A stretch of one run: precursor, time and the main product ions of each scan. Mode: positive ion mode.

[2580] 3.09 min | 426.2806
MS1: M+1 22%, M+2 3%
**Top [>50%]** 44.050,285.251
**High [15-50%]** 62.061,155.015,216.070,254.262
**Mid [4-15%]** 63.047,81.073,98.990,111.109,124.012,142.039,149.111,173.012,192.871,211.210,282.689,283.974

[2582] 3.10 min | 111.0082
**Top [>50%]** 81.046,82.057
**High [15-50%]** 83.062
**Mid [4-15%]** 54.038,55.045,56.052

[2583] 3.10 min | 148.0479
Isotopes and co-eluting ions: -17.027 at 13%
**Top [>50%]** 58.996
**High [15-50%]** 44.051,85.012
**Mid [4-15%]** 42.035,57.988,76.025,86.993

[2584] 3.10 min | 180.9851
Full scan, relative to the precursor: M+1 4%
**Top [>50%]** 98.977
**Mid [4-15%]** 54.986

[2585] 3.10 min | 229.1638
**Top [>50%]** 98.976
**High [15-50%]** 84.082
**Mid [4-15%]** 54.988

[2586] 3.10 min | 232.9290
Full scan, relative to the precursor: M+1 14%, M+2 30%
**Top [>50%]** 98.980,190.165
**High [15-50%]** 43.042,67.008,72.081,73.089,74.062,116.123,121.877,125.992,130.864,135.170,146.897,149.811,150.019,150.986,152.012,152.853

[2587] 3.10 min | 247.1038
**Top [>50%]** 136.065,144.087,146.062
**High [15-50%]** 54.027,60.084,64.986,83.058,84.080,105.000,118.069,123.048,133.894,148.073,149.032,156.055,188.070,201.143,202.049

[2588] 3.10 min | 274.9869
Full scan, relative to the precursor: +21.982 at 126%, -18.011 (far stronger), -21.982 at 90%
**Top [>50%]** 98.979,139.075,174.901
**High [15-50%]** 42.905,47.969,51.062,53.084,57.071,97.066,132.897,146.069,179.014,183.121,190.901,192.906,201.101,243.023,256.970

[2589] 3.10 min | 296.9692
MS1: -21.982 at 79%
**Top [>50%]** 196.956,214.960
**High [15-50%]** 47.068,80.948,87.048,98.983,136.065,139.138,140.998,154.940,162.855,172.944,196.144,219.178,258.861,281.056,282.689,293.981

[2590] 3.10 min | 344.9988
**Top [>50%]** 104.992
**High [15-50%]** 98.987,136.067,180.982,181.971,183.974,198.127,198.984,199.971,210.084,214.966,218.953,224.990,238.115,251.175,255.883,264.941,328.085

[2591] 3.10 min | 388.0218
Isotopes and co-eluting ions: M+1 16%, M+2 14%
**Top [>50%]** 129.056
**High [15-50%]** 83.047,101.065,111.050,147.073
**Mid [4-15%]** 64.038,68.000,71.088,81.065,85.030,97.067,104.997,128.884,145.080,149.007,179.035,209.201,222.249

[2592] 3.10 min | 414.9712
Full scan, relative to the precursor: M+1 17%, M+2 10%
**Top [>50%]** 256.968
**High [15-50%]** 57.063,61.045,82.096,92.996,97.070,129.060,133.988,136.057,169.112,175.120,210.769,252.087,254.740,270.272,274.989,277.082,280.103

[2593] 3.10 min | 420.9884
**Top [>50%]** 104.994,256.979,338.982,376.268
**High [15-50%]** 46.066,118.930,142.984,180.979,187.936,230.022,262.997,343.039,343.349,357.268,358.762,394.866,415.475,418.003

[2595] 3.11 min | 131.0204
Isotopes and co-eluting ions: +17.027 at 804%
**Top [>50%]** 41.041,43.047,44.051,47.003,50.065,51.045,54.913,55.978,57.063,57.961,63.055,65.070,67.084,67.897,69.071,78.042,104.059,121.894

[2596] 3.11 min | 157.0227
**Top [>50%]** 74.934,98.979,130.069
**High [15-50%]** 54.986,71.951
**Mid [4-15%]** 41.036,44.054,45.018,48.055,56.995,59.009,61.906,62.037,68.051,82.055,83.006,125.872,138.939

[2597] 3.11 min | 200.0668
**Top [>50%]** 98.977
**Mid [4-15%]** 54.985

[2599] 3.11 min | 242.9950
**Top [>50%]** 98.975,100.974,102.972,121.069,142.044,154.938,234.079
**High [15-50%]** 49.964,73.028,74.950,77.974,94.073,111.994,113.016,157.881,185.099,197.041,202.935

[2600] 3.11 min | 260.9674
**Top [>50%]** 98.976,99.984
**High [15-50%]** 65.998,101.011,101.950,102.975,113.037,147.045,158.029,175.104,178.206,179.029,179.897,181.158,184.793,189.985,199.133,220.048

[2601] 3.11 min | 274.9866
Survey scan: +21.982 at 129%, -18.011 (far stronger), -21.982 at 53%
**Top [>50%]** 98.979,127.076,192.916
**High [15-50%]** 58.063,80.948,103.098,117.074,148.899,149.075,158.075,166.110,171.912,172.944,174.909,184.018,184.833,202.101,203.879

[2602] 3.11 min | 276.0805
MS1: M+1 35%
**Top [>50%]** 276.083
**High [15-50%]** 80.936,83.051,97.041,98.976,131.999,150.033,158.114,159.016,178.122,193.889,196.950,210.934,214.952,217.859,223.109,232.094,258.071

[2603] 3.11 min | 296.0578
**Top [>50%]** 46.066
**High [15-50%]** 59.053,223.987
**Mid [4-15%]** 58.047,63.976,86.099,137.085,143.128,149.025,149.152,191.101,196.977,201.810,203.919,230.946,237.965,250.990,276.079

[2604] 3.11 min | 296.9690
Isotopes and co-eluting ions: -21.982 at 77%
**Top [>50%]** 154.938,214.962
**High [15-50%]** 196.954
**Mid [4-15%]** 56.966,75.105,98.980,120.047,121.101,123.090,133.991,137.934,164.212,170.889,190.098,192.888,194.929,224.130,232.966

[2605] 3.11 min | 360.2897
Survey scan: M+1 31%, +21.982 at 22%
**Top [>50%]** 85.029,214.958
**High [15-50%]** 172.948,283.195
**Mid [4-15%]** 60.079,75.978,82.069,96.100,103.039,129.107,139.835,141.967,144.075,145.055,148.995,168.150,195.236,196.958

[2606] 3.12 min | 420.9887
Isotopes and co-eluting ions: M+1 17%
**Top [>50%]** 104.997,376.279
**High [15-50%]** 45.901,54.910,144.097,145.055,217.983,251.046,256.988,262.997,300.206,318.952,338.995,360.278,373.346,374.147,392.958,402.659

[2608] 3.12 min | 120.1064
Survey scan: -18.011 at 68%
**Top [>50%]** 52.021,58.065,102.094
**High [15-50%]** 41.918,42.035,44.052,45.997,46.958,48.933,51.081,52.899,56.055,57.035,60.083,65.042,77.041,93.047,95.029

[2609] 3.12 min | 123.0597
**Top [>50%]** 42.035,80.052
**High [15-50%]** 41.028,78.038,123.058
**Mid [4-15%]** 44.013,53.039,77.042,79.042,82.054,96.049,106.032

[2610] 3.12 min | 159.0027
**Top [>50%]** 54.986,98.977
**High [15-50%]** 71.954,80.050,82.054,111.056,117.057
**Mid [4-15%]** 40.942,45.062,49.042,56.968,76.936,78.037,81.055,100.981,130.067,132.070,141.091

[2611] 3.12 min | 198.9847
**Top [>50%]** 98.980
**High [15-50%]** 99.980,126.972
**Mid [4-15%]** 40.962,54.986,56.969,57.935,70.067,74.936,97.001,107.074,116.948,124.109,134.956,136.065,144.960,159.085,169.930

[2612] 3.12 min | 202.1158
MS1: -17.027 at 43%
**Top [>50%]** 70.068,97.099,100.977,102.975,120.059
**High [15-50%]** 41.041,53.040,62.058,67.979,69.036,79.932,81.068,98.977,101.958,102.093,114.099,121.106,132.048

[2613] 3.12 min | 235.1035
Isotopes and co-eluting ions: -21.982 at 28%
**Top [>50%]** 43.018,101.062
**High [15-50%]** 74.931,81.046,89.058,94.067,98.982,100.878,109.040,110.057,111.050,123.059,129.032,136.062,146.096,148.119,156.077,159.087

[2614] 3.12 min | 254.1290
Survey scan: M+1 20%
**Top [>50%]** 254.130
**Mid [4-15%]** 59.051,119.036,212.075,213.095
**Low [<4%]** 45.023,73.032,81.942,96.085,101.028,141.071,154.938,157.066,158.954,166.086,168.088,196.105,200.042

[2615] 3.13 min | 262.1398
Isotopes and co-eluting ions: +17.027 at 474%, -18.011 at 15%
**Top [>50%]** 142.094,202.117,254.128
**High [15-50%]** 64.064,98.025,98.986,100.973,102.971,124.079,162.127,173.075,175.009,179.936,184.102,193.017,200.902,203.161,220.088

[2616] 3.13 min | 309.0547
**Top [>50%]** 59.062
**High [15-50%]** 136.064
**Mid [4-15%]** 42.034,87.044,98.977,122.074,126.023,142.002,166.099,170.069,183.005,185.997,205.022,207.977,224.954,227.018,245.157,255.124

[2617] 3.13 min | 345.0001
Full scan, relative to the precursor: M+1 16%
**Top [>50%]** 59.061,104.997,136.062,262.988
**High [15-50%]** 98.987,130.934,152.886,180.979,188.966,194.134,210.082,218.943,231.108,241.005,254.105,265.149,285.332,304.762

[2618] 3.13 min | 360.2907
**Top [>50%]** 85.029,360.286
**High [15-50%]** 60.087,103.039,145.051,214.970
**Mid [4-15%]** 42.024,81.896,83.087,86.101,110.052,142.886,157.046,163.081,201.133,234.040,256.956,258.972

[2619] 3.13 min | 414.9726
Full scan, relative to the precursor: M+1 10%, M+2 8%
**Top [>50%]** 256.981
**High [15-50%]** 268.111,312.934
**Mid [4-15%]** 85.035,92.872,93.945,136.059,149.080,171.080,192.241,196.225,213.058,214.954,233.894,250.850,252.305,254.843,280.100

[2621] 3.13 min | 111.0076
**Top [>50%]** 82.054
**High [15-50%]** 81.049,83.062
**Mid [4-15%]** 42.037,54.036,56.051,92.895

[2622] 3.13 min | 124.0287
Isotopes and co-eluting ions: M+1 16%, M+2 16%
**Top [>50%]** 42.035
**Mid [4-15%]** 82.999

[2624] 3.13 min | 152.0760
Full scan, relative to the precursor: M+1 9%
**Top [>50%]** 92.052
**High [15-50%]** 65.039,98.977,108.084,152.078
**Mid [4-15%]** 53.040,54.988,56.965,67.054,68.052,71.953,77.040,79.053,93.058,94.071,106.067,107.052,134.064

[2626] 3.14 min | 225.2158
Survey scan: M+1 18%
**Top [>50%]** 83.000
**High [15-50%]** 70.067,96.082,101.012,101.951,111.001,124.028
**Mid [4-15%]** 44.051,68.929,72.088,95.052,98.977,105.036,110.064,137.069,139.128,143.044,207.157

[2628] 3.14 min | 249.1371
**Top [>50%]** 72.083,98.977
**High [15-50%]** 56.050,104.055
**Mid [4-15%]** 41.924,55.054,61.017,74.068,122.953,127.089,133.036,136.064,145.084,152.031,155.124,158.108,184.134,228.806

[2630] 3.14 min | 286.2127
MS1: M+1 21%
**Top [>50%]** 85.029
**High [15-50%]** 98.977,136.064,154.938,241.010
**Mid [4-15%]** 51.907,56.958,60.083,88.120,121.928,125.097,160.845,172.948,178.081,223.960,256.965,257.987,284.104

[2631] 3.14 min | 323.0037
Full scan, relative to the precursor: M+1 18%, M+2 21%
**Top [>50%]** 98.977,240.992
**High [15-50%]** 104.997,144.087,259.008,288.188
**Mid [4-15%]** 44.050,60.011,73.072,79.053,99.089,141.825,182.977,187.058,194.022,199.971,265.075,305.169

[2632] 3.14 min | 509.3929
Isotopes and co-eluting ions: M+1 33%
**Top [>50%]** 184.079
**High [15-50%]** 80.951,86.099,86.955,98.975,217.989,254.971,269.079,280.020,305.142,314.032,319.658,321.026,323.160,342.256,362.758,384.750,497.302

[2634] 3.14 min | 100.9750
**Top [>50%]** 41.919,43.041,44.013,49.053,53.081,55.932,56.052,58.052,58.936,59.063,60.049,67.934,69.886,71.093,73.949,78.902,79.043,79.872

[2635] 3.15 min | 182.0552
**Top [>50%]** 98.978
**High [15-50%]** 82.999,99.981,137.047
**Mid [4-15%]** 46.067,54.987,71.952,111.004

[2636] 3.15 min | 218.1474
**Top [>50%]** 145.079
**High [15-50%]** 147.061
**Mid [4-15%]** 91.057,98.978,99.980,118.069

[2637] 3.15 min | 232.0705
**Top [>50%]** 145.084
**High [15-50%]** 44.011,46.069,57.071,74.070,84.047,110.067,136.067,150.064,150.886,151.117,152.000,152.171,153.847,155.070,158.077,187.175,189.138

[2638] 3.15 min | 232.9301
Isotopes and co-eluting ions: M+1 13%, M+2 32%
**Top [>50%]** 98.978
**High [15-50%]** 42.959,56.965,70.076,84.033,97.896,123.073,145.107,146.921,154.065,155.028,157.142,160.096,161.031,174.064,186.152,188.047,227.940

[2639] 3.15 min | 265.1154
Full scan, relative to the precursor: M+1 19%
**Top [>50%]** 136.065
**High [15-50%]** 82.030
**Mid [4-15%]** 148.065,178.075,223.985

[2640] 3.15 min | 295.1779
**Top [>50%]** 86.099,136.080
**High [15-50%]** 82.031
**Mid [4-15%]** 57.034,62.985,78.109,91.049,92.028,96.071,103.024,119.059,121.044,123.882,141.904,142.974,166.161,172.898,177.068

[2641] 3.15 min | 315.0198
**Top [>50%]** 98.978,232.934,256.979
**High [15-50%]** 80.060,96.920,112.086,114.060,152.079,154.914,157.080,159.096,179.027,203.025,210.092,214.960,227.234,230.193,263.137

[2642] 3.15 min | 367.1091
**Top [>50%]** 59.063
**High [15-50%]** 42.034,176.147,244.164
**Mid [4-15%]** 74.094,140.035,181.017,190.094,208.172,224.806,232.926,237.185,240.931,256.984,265.994,266.824,299.819,336.217

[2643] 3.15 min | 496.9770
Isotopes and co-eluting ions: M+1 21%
**Top [>50%]** 256.972
**High [15-50%]** 184.081,290.047,338.990,414.974
**Mid [4-15%]** 52.989,75.949,244.166,247.100,265.154,288.319,304.132,311.214,364.997,367.959,383.312,419.202,425.417

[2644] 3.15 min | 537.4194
**Top [>50%]** 537.416
**High [15-50%]** 147.071,222.092,281.061,282.063,416.054,504.121
**Mid [4-15%]** 57.044,119.875,148.066,180.818,184.074,207.781,221.086,224.069,255.074,255.739,272.311

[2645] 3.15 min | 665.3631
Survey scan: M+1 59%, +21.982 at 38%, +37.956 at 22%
**Top [>50%]** 406.240,537.409,609.439,640.246
**High [15-50%]** 59.072,83.090,119.067,142.908,143.975,208.898,295.045,321.130,344.970,354.712,416.034,417.891,434.222,437.735

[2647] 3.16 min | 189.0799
**Top [>50%]** 106.965,171.068
**High [15-50%]** 42.064,44.986,72.024,84.078,91.054,91.970,97.085,99.056,134.066,136.139,137.102,144.048,155.038,172.071,184.188,189.080

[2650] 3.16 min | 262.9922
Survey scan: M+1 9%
**Top [>50%]** 104.993
**High [15-50%]** 98.976,115.023,232.090
**Mid [4-15%]** 42.986,51.021,80.993,82.076,86.988,94.102,100.990,101.954,116.984,120.080,123.918,127.102,136.078,149.082

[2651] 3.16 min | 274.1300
**Top [>50%]** 85.028,98.976,256.277
**High [15-50%]** 40.021,56.020,69.928,70.067,71.087,84.097,88.075,102.092,105.003,106.092,110.886,130.891,169.088,173.083,232.090

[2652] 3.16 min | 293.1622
**Top [>50%]** 84.083
**High [15-50%]** 80.934,98.978,106.855,125.085,130.957,192.110,193.224,194.126,194.945,195.875,195.995,210.873,211.073,217.055,218.893,233.050,261.762

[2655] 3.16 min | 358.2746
**Top [>50%]** 85.032,256.970
**High [15-50%]** 95.086,98.978,358.278
**Mid [4-15%]** 49.024,50.077,52.039,52.897,60.084,73.987,81.074,87.889,91.057,103.050,109.101,155.145,214.958

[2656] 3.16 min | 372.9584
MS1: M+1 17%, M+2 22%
**Top [>50%]** 85.028,214.960,256.975,312.935
**High [15-50%]** 58.013,92.868,97.937,98.959,110.072,123.059,123.925,136.069,145.043,152.045,173.969,176.074,188.238,249.070

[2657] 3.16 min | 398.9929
**Top [>50%]** 46.065,256.975
**High [15-50%]** 67.929,71.088,98.996,125.919,127.148,139.170,146.135,150.026,173.171,180.990,213.018,234.830,241.848,285.912,292.850,312.927

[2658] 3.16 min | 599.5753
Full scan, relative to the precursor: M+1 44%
**Top [>50%]** 599.578
**High [15-50%]** 51.925,59.019,71.088,90.906,118.126,125.143,129.130,158.165,184.862,193.832,197.916,199.951,226.912,256.959,259.176,268.238,271.910

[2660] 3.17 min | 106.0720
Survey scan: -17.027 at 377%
**Top [>50%]** 61.013
**High [15-50%]** 41.041
**Mid [4-15%]** 55.059,89.046

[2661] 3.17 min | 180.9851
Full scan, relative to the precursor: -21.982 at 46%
**Top [>50%]** 98.979
**Mid [4-15%]** 54.987

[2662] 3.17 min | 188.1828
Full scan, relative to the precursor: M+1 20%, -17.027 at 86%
**Top [>50%]** 98.978
**Mid [4-15%]** 54.984,71.953,72.083

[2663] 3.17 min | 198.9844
**Top [>50%]** 98.975
**High [15-50%]** 56.968,126.972
**Mid [4-15%]** 41.041,54.982,57.934,64.058,71.093,74.936,82.996,99.984,102.970,110.069,111.005,111.912,114.071,116.978,129.122

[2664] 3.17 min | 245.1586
**Top [>50%]** 102.970
**High [15-50%]** 59.077,86.096,94.064,96.969,98.980,101.010,101.954,115.927,116.071,120.965,126.016,135.990,142.038,183.070,184.035,216.951,222.153

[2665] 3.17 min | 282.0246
**Top [>50%]** 98.976,240.995
**High [15-50%]** 99.082,136.067,156.890
**Mid [4-15%]** 87.970,91.924,123.982,151.038,153.071,186.167,200.196,205.045,219.203,223.979,226.151,228.027,229.751

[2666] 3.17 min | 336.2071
**Top [>50%]** 42.006,86.101,98.978,157.054,189.877,190.912,234.924,241.001
**High [15-50%]** 62.066,76.944,93.068,94.926,98.069,107.070,116.960,117.091,120.084,128.113

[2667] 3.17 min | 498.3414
**Top [>50%]** 62.061,96.922,177.165,256.970,272.831,303.118,357.324,473.467,477.721,480.335
**High [15-50%]** 137.936,142.823,147.863,162.172,173.184,178.873,179.119,184.129

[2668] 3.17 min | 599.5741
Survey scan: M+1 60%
**Top [>50%]** 77.961,79.096,146.943,283.181,533.364
**High [15-50%]** 126.145,129.891,133.124,139.145,153.057,156.120,164.826,167.138,173.816,183.135,281.745,283.905,290.186

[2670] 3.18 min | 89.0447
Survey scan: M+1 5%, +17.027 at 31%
**Top [>50%]** 61.014
**High [15-50%]** 41.041,42.016,43.030,44.980,45.987,53.045,53.925,55.969,57.023,58.938,67.010,68.090,68.928,72.051,74.987,75.091,77.009

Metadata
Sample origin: Homo sapiens
MS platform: ABI Sciex 6600 TripleTOF
Sample: genotype: YEATS7 knockdown; strain: MCF-7; material: breast cancer cells; sample source: MCF-7 cell; chromatography: Reversed phase; ACQUITY UPLC BEH Amide (100 x 2.1mm,1.7um)
Project: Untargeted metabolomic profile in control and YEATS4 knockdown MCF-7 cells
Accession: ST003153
